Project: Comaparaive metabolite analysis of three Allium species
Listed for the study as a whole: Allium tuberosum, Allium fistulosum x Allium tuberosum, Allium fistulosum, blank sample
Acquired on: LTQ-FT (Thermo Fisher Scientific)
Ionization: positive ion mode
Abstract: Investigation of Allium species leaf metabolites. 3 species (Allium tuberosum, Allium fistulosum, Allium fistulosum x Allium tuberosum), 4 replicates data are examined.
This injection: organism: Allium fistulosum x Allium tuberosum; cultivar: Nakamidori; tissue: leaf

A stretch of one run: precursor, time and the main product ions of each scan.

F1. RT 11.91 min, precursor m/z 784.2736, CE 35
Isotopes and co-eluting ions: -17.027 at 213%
    285.0721,34%
    304.9667,23%
    410.1880,27%
    416.8847,65%
    455.0417,17%
    462.4056,37%
    483.5557,53%
    499.7504,22%
    522.5795,49%
    543.0284,42%
    553.1939,82%
    603.1587,84%
    652.1183,32%
    677.6135,42%
    748.2029,16%
    757.6269,21%
    765.9464,100%
    766.8229,55%

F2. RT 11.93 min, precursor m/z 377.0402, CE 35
    308.0260,42%
    308.9521,100%

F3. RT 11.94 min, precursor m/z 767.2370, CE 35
    399.1477,11%
    485.0861,11%
    558.9387,20%
    576.7408,46%
    590.9665,57%
    598.1006,32%
    613.9780,20%
    634.6777,43%
    663.0585,18%
    669.1786,100%
    675.8083,29%
    678.0789,45%
    690.5132,42%
    720.9338,11%
    721.5349,61%
    728.8486,19%
    730.4600,48%
    751.6089,50%

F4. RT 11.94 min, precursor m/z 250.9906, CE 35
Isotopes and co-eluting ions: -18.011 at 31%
    148.1554,8%
    174.1771,11%
    176.2080,21%
    177.1964,5%
    178.1657,51%
    180.2077,5%
    188.1013,7%
    190.2163,19%
    205.1153,100%
    207.1871,9%
    209.0363,14%
    210.0727,8%
    222.9298,10%
    232.0775,7%
    232.9586,39%
    234.1929,50%
    235.0114,47%
    242.9821,9%

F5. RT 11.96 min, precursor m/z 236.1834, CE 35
    87.1134,100%
    151.1007,7%
    166.0473,88%
    221.0507,5%

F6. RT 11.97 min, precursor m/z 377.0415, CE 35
    308.0674,43%
    308.9567,100%

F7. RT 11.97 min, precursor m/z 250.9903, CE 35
    110.1430,9%
    174.1095,15%
    176.0772,28%
    178.2190,49%
    188.1674,13%
    190.1296,18%
    192.2083,6%
    205.1066,100%
    206.1173,6%
    207.2191,7%
    208.9503,7%
    210.0198,8%
    216.0878,9%
    223.1499,5%
    232.2583,6%
    233.0691,28%
    234.1830,52%
    235.0941,19%

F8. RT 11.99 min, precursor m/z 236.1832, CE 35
    151.1110,8%
    166.1227,100%
    218.0237,7%
    221.1421,4%

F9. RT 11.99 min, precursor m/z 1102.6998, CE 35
    339.4058,9%
    356.6725,5%
    485.3703,20%
    486.3600,20%
    487.2890,10%
    505.1754,5%
    598.1663,6%
    607.1505,10%
    608.1362,7%
    647.2854,24%
    648.3078,25%
    665.2350,79%
    666.2626,100%
    891.2339,7%
    892.5986,18%
    971.3477,9%
    1044.3667,36%
    1084.4326,48%

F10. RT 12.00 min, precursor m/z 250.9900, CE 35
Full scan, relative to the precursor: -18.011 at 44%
    110.1304,14%
    136.1615,9%
    173.1337,6%
    174.2100,10%
    176.1445,23%
    178.1811,52%
    190.1891,18%
    192.1922,7%
    205.1978,100%
    207.1879,12%
    208.9140,17%
    210.1081,10%
    222.9700,13%
    232.0942,7%
    233.0078,43%
    234.1051,50%
    234.9419,62%
    242.0827,6%

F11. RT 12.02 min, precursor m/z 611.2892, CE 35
    195.0894,13%
    196.1053,6%
    236.2029,6%
    365.2576,6%
    366.2307,10%
    368.2772,6%
    369.3045,8%
    397.2455,43%
    398.2532,100%
    399.2311,17%
    436.1741,6%
    437.1187,13%
    448.1815,36%
    449.1950,93%
    450.3152,18%
    578.2084,27%
    579.2761,7%
    593.2851,5%

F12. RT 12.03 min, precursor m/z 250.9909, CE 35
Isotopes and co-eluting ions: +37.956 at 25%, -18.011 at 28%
    160.1502,6%
    173.9992,22%
    176.1814,19%
    178.2283,36%
    180.0299,8%
    190.2031,18%
    205.0756,100%
    206.1186,10%
    207.1145,8%
    208.8190,21%
    209.9527,21%
    222.9805,14%
    227.1866,6%
    228.0549,6%
    232.0979,21%
    233.0914,55%
    234.9848,79%
    243.2739,16%

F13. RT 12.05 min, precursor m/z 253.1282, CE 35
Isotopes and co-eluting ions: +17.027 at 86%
    91.0678,93%
    151.0770,39%
    162.9284,18%
    188.8834,12%
    197.2236,17%
    207.1603,75%
    208.1656,100%
    208.9831,20%
    211.1074,17%
    211.9817,27%
    220.0664,8%
    221.1598,67%
    225.2732,31%
    235.1437,88%
    236.2030,28%
    237.0527,33%
    238.2239,30%
    244.7482,26%

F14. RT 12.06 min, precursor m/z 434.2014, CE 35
    136.1430,6%
    165.1554,18%
    182.0789,100%
    297.0510,4%

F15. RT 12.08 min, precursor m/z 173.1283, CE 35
    117.1092,16%
    126.9776,18%
    132.0695,100%
    143.0658,13%
    145.1477,19%
    149.9273,8%
    153.1557,10%
    155.0765,27%
    156.1615,5%
    160.8099,7%
    164.1749,8%

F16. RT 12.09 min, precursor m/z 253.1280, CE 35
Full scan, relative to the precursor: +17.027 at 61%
    91.1190,39%
    151.1233,30%
    185.1134,9%
    197.1468,46%
    207.0589,63%
    208.1722,98%
    208.9977,16%
    211.1321,21%
    211.9958,27%
    217.1465,23%
    221.1046,41%
    225.2102,36%
    230.2371,10%
    235.1626,100%
    236.0797,14%
    237.0417,56%
    238.0353,18%
    244.3030,22%

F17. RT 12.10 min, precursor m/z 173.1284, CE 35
    99.0742,7%
    117.1084,18%
    127.1514,15%
    129.0811,6%
    130.1623,7%
    131.1457,34%
    132.0619,100%
    143.0079,16%
    153.1811,16%
    155.0479,50%
    156.1511,11%
    160.9090,17%

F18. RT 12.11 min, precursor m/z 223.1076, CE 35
    194.9913,8%
    207.0484,100%
    209.0626,7%

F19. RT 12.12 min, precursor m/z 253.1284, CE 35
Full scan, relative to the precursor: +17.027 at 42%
    91.0621,28%
    147.1956,8%
    151.1051,33%
    163.0649,27%
    165.0024,8%
    197.1653,42%
    207.0592,58%
    208.0737,100%
    208.8869,25%
    211.2602,18%
    212.0721,16%
    217.0051,16%
    221.1814,46%
    225.0433,31%
    230.2781,8%
    235.0340,94%
    235.9097,15%
    236.9225,67%

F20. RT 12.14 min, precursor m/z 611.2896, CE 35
    195.0839,13%
    196.1587,6%
    236.1438,7%
    237.2480,5%
    365.3542,8%
    366.2944,12%
    368.3379,5%
    369.2811,10%
    397.2531,47%
    398.2548,99%
    399.2764,18%
    436.2765,9%
    437.1891,13%
    448.1744,38%
    449.2207,100%
    450.2005,17%
    578.2880,35%
    579.2567,8%

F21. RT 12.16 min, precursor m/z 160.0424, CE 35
    116.0759,100%

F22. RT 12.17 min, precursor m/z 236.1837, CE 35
    86.1212,100%
    87.0950,53%
    166.1005,51%

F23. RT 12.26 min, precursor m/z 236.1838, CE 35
    151.1457,7%
    166.0646,100%
    180.1102,4%
    221.1869,5%

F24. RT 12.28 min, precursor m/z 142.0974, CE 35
    98.0118,100%
    114.0764,8%
    133.0115,8%

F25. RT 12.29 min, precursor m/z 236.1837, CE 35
    151.1346,8%
    166.1716,100%
    218.1245,5%
    221.1107,5%

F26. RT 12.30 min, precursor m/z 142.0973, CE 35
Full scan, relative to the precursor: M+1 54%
    98.0180,100%
    113.9747,8%
    132.9757,11%

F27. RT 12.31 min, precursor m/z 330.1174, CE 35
    150.0416,60%
    162.0589,13%
    168.0403,100%
    191.0313,9%
    209.0157,10%
    286.0692,5%
    294.0857,6%
    312.0604,37%

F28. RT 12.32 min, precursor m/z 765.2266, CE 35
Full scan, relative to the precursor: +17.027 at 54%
    502.2678,14%
    531.3910,16%
    542.2966,10%
    573.0388,14%
    584.9808,11%
    603.4225,14%
    633.9123,12%
    652.8970,35%
    666.7293,100%
    667.4520,18%
    675.8146,25%
    718.8472,13%
    726.8617,51%
    727.9420,33%
    734.1680,74%

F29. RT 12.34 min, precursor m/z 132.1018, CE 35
    86.1123,100%

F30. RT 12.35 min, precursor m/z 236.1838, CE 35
    166.0848,100%
    180.0764,5%
    218.0020,7%
    221.0893,4%

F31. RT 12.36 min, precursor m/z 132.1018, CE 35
    86.0990,100%

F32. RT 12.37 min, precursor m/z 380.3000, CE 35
    249.1041,13%
    311.9635,100%

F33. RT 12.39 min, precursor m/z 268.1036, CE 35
    136.0879,100%

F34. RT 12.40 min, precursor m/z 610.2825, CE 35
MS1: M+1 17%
    195.0845,15%
    236.1457,8%
    365.2407,13%
    368.1362,13%
    397.2367,99%
    398.2162,26%
    436.1270,14%
    448.2083,100%
    449.2135,25%
    577.2267,24%
    578.3310,8%

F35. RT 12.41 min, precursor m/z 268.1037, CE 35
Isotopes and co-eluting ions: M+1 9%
    136.0835,100%

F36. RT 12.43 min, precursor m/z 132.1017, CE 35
    86.1099,100%

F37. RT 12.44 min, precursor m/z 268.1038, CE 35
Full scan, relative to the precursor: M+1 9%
    136.0739,100%

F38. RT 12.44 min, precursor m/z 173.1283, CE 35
    115.0274,5%
    119.1100,6%
    127.0503,16%
    129.0259,43%
    132.0417,85%
    143.0459,6%
    145.0296,100%
    147.0158,6%
    152.0006,36%
    155.0611,38%
    156.2047,6%
    160.9077,6%
    162.9070,7%

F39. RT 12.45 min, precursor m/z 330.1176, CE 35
    132.0785,14%
    150.0799,56%
    168.0343,100%
    210.1470,4%
    294.1550,8%
    312.1320,17%

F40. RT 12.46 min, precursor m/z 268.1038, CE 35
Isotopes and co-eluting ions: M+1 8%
    136.0963,100%

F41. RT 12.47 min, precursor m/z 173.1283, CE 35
    99.0966,7%
    117.0898,7%
    127.1025,10%
    129.0130,18%
    130.0448,8%
    131.0500,21%
    132.0151,100%
    143.0856,8%
    144.9845,31%
    155.0932,33%
    156.1736,8%

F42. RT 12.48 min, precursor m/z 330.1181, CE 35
    132.1179,16%
    150.0700,61%
    168.0295,100%
    294.1327,7%
    312.1771,14%

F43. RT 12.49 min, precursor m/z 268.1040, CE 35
    136.0722,100%

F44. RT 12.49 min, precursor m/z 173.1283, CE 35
    127.0822,10%
    129.1267,10%
    131.9838,100%
    142.9507,7%
    145.0315,29%
    149.9998,6%
    152.1031,33%
    155.0442,26%
    156.1225,5%
    160.9244,6%

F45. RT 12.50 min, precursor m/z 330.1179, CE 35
    132.1116,16%
    150.1334,52%
    168.0198,100%
    294.0112,6%
    312.0995,18%

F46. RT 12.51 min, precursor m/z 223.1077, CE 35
    207.0746,100%
    208.9977,9%

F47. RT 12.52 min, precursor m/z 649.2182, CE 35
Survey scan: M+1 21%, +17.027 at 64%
    291.0767,39%
    325.0537,44%
    326.7398,27%
    338.1169,41%
    341.0295,61%
    403.4778,41%
    496.7739,20%
    499.2132,26%
    501.5002,41%
    532.9854,51%
    540.1002,23%
    542.9837,22%
    576.1473,31%
    592.0994,53%
    602.0013,25%
    608.3603,31%
    630.8370,100%
    631.4957,20%

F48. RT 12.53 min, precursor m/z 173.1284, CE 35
    117.1028,12%
    127.0992,12%
    129.1089,5%
    132.1080,100%
    143.1078,6%
    145.0727,22%
    155.0383,29%
    156.1281,6%
    163.8758,14%

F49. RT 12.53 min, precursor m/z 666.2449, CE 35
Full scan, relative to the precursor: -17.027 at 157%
    284.8436,11%
    306.8659,12%
    325.0807,16%
    326.7214,19%
    364.9066,22%
    444.1065,11%
    456.0320,13%
    456.9112,12%
    458.8411,34%
    515.9800,19%
    517.0549,26%
    539.7699,14%
    547.3000,11%
    586.8704,12%
    616.1340,13%
    648.1478,46%
    648.9152,100%
    651.0727,23%

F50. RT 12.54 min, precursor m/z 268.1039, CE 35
    136.0953,100%

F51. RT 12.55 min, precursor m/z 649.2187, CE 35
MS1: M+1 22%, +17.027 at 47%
    307.0066,50%
    325.1009,46%
    359.1777,35%
    391.8752,47%
    405.2460,61%
    440.9812,51%
    456.5603,35%
    458.8552,52%
    472.2205,36%
    486.1976,54%
    500.7902,83%
    506.8561,37%
    542.8447,77%
    559.3193,69%
    591.3547,96%
    618.3841,39%
    630.6144,100%
    631.2586,67%

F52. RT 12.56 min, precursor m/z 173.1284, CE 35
    98.9858,6%
    117.1042,15%
    127.0018,14%
    132.0166,100%
    143.0106,11%
    145.1104,20%
    153.0962,9%
    155.0381,31%
    156.1832,7%
    160.8369,6%

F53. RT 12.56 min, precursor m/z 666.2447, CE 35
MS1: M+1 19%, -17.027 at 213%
    267.2795,7%
    285.0516,17%
    326.9469,8%
    427.0178,7%
    444.1336,7%
    445.2662,7%
    459.2526,6%
    516.2976,10%
    517.1447,14%
    518.3505,12%
    533.4311,12%
    580.3925,14%
    605.0242,10%
    629.8021,11%
    630.4764,8%
    648.1068,44%
    648.8218,100%
    651.0810,22%

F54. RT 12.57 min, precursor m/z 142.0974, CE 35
    98.0208,100%
    113.9452,8%
    133.0347,7%

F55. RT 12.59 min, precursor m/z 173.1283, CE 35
    115.0897,4%
    117.1327,10%
    127.1390,15%
    132.0983,100%
    142.9454,9%
    145.1531,17%
    149.9318,5%
    153.0288,14%
    155.0928,28%
    156.0899,6%

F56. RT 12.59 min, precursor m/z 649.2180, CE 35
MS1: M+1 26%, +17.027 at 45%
    287.0007,39%
    291.2458,29%
    308.0662,24%
    433.1907,100%
    457.2538,44%
    471.0546,20%
    479.3234,21%
    487.0673,19%
    501.1871,37%
    515.4966,31%
    518.2122,93%
    576.8211,64%
    605.4032,32%
    613.2998,32%
    613.9047,46%
    630.6386,81%
    632.4602,31%
    639.8077,66%

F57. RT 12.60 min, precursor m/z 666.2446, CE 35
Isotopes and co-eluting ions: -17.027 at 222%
    307.0056,17%
    324.9838,22%
    429.1506,17%
    443.9993,20%
    446.0283,20%
    501.3274,14%
    511.0511,15%
    556.7391,14%
    559.0395,17%
    564.6143,15%
    578.7973,19%
    592.2216,20%
    615.1252,24%
    620.0264,13%
    629.2086,15%
    630.1500,13%
    648.3041,47%
    648.9875,100%

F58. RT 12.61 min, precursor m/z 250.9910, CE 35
    117.1129,4%
    160.1729,8%
    172.9047,8%
    174.1463,20%
    180.1789,7%
    187.0367,5%
    203.9545,5%
    204.9953,8%
    205.7606,7%
    207.0270,9%
    208.8656,24%
    210.1016,15%
    222.9686,14%
    227.1425,6%
    231.8867,9%
    233.0107,48%
    234.9392,100%
    242.2331,5%

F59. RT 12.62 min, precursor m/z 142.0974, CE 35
    98.0057,100%
    114.0508,8%

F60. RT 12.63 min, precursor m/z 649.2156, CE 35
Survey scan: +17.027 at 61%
    387.4006,14%
    398.2880,23%
    433.0943,30%
    458.9640,22%
    487.3378,22%
    496.4161,17%
    501.1220,47%
    506.1903,40%
    517.5631,100%
    529.8353,14%
    536.1382,23%
    566.5905,83%
    586.6271,19%
    596.3443,67%
    602.8588,48%
    625.2949,28%
    630.2246,26%
    631.3301,25%

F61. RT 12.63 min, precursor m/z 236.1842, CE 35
    151.0727,10%
    166.1126,100%
    218.0453,11%

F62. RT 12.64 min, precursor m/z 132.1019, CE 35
    86.2069,100%

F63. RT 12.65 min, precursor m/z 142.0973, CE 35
    98.0394,100%
    113.9743,8%

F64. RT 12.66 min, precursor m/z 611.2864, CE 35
    195.0924,12%
    196.0905,5%
    236.0998,7%
    365.2108,5%
    366.2513,11%
    368.2824,7%
    369.1625,10%
    397.2551,40%
    398.2325,99%
    399.3405,17%
    436.1992,7%
    437.2296,10%
    448.2386,38%
    449.2256,100%
    450.3029,23%
    578.1812,29%
    579.1793,9%
    593.3256,4%

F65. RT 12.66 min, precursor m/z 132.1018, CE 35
    86.1027,100%

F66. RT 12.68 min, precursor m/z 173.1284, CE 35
    99.1097,6%
    115.0154,5%
    117.1294,10%
    127.0861,14%
    130.1006,5%
    132.1012,100%
    143.0177,11%
    145.0653,10%
    153.1209,9%
    155.1252,25%
    156.0307,7%
    163.9212,4%

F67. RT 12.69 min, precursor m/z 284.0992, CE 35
    152.0749,100%

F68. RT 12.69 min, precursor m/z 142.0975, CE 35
    98.1019,100%
    114.0714,9%

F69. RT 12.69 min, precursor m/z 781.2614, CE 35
    364.3705,49%
    365.4137,11%
    462.5651,16%
    498.2753,12%
    571.1888,42%
    577.1058,10%
    579.3545,26%
    593.4766,18%
    621.7381,28%
    632.1343,29%
    649.7134,42%
    682.6202,14%
    703.3264,39%
    734.7887,11%
    745.6166,11%
    751.5463,24%
    756.9716,73%
    762.5891,100%

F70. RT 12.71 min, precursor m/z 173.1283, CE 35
    117.0235,15%
    127.0629,15%
    131.9834,100%
    143.0186,9%
    145.0468,23%
    149.8846,5%
    153.1457,15%
    155.0216,33%
    156.1831,9%
    160.8699,10%
    161.8012,9%
    163.8225,8%

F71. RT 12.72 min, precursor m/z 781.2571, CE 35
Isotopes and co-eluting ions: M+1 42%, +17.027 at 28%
    285.1193,15%
    307.1364,6%
    366.0419,9%
    376.3912,12%
    404.0132,9%
    424.5081,10%
    442.9510,17%
    510.0488,10%
    568.3947,11%
    589.3438,7%
    681.2741,15%
    697.5834,21%
    698.2070,11%
    708.0087,35%
    717.4472,25%
    719.0353,25%
    762.7058,46%
    763.6317,100%

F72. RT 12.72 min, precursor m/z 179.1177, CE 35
    89.1019,13%
    91.0117,24%
    105.1437,9%
    109.0609,11%
    115.1174,8%
    121.0359,11%
    123.0801,5%
    133.0444,44%
    135.1024,12%
    136.9594,100%
    137.9550,37%
    151.0895,27%
    156.0280,10%
    158.1075,20%
    161.1216,74%

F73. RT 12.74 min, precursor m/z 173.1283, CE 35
    127.0802,15%
    129.1624,4%
    130.9077,21%
    131.9620,100%
    141.1763,4%
    142.9980,10%
    145.0587,16%
    153.1433,18%
    155.0239,25%
    155.9959,8%
    160.9367,8%
    161.7948,10%

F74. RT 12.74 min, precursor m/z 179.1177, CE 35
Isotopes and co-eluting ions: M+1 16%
    89.0354,19%
    91.1077,26%
    95.1153,19%
    109.0726,12%
    115.0752,7%
    121.0554,17%
    123.1664,6%
    133.0862,50%
    135.1521,12%
    136.9861,88%
    138.0436,31%
    147.0932,100%
    149.1071,6%
    150.9664,22%
    158.0687,18%
    161.0442,70%
    162.1281,8%
    167.1402,10%
